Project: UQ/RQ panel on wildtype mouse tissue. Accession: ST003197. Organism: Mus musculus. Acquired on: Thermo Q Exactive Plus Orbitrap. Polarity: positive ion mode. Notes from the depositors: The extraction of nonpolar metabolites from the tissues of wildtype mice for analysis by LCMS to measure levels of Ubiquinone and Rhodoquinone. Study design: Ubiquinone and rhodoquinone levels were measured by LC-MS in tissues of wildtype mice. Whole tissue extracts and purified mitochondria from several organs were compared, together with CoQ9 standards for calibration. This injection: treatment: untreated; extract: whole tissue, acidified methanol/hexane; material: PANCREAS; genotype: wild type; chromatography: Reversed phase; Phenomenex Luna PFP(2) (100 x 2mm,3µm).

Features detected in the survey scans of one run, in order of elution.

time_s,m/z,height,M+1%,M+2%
586,845.004,3.2e4,-,-
586,882.985,1.9e4,-,-
586,835.950,1.8e4,-,-
587,924.496,2.6e4,-,-
587,848.970,2.1e4,-,-
587,864.000,1.9e4,-,-
587,663.344,1.7e4,-,-
587,721.567,1.6e4,-,-
587,887.982,1.6e4,-,-
587,783.014,2.1e4,-,-
587,672.505,2.0e4,-,-
587,631.557,1.6e4,-,-
587,673.497,1.6e4,-,-
587,633.581,1.5e4,-,-
587,770.994,1.5e4,-,-
587,897.487,4.3e4,-,-
587,818.427,4.1e4,-,-
587,911.548,3.1e4,-,-
587,799.543,2.9e4,-,-
587,816.033,2.3e4,-,-
587,839.981,2.1e4,-,-
587,805.440,1.7e4,-,-
587,719.545,3.9e4,-,-
587,619.309,3.2e4,-,-
587,843.457,3.1e4,-,-
587,701.510,2.9e4,-,-
587,923.499,2.7e4,-,-
587,805.559,2.4e4,-,-
587,884.535,4.2e4,-,-
587,919.484,2.6e4,-,-
587,792.996,1.9e4,-,-
587,820.014,1.6e4,-,-
587,849.987,1.6e4,-,-
587,675.498,4.7e4,-,-
587,971.431,4.3e4,53,67
587,937.453,3.5e4,-,-
587,899.497,3.4e4,-,-
587,819.446,2.7e4,-,-
587,842.000,2.2e4,-,-
587,708.504,1.8e4,-,-
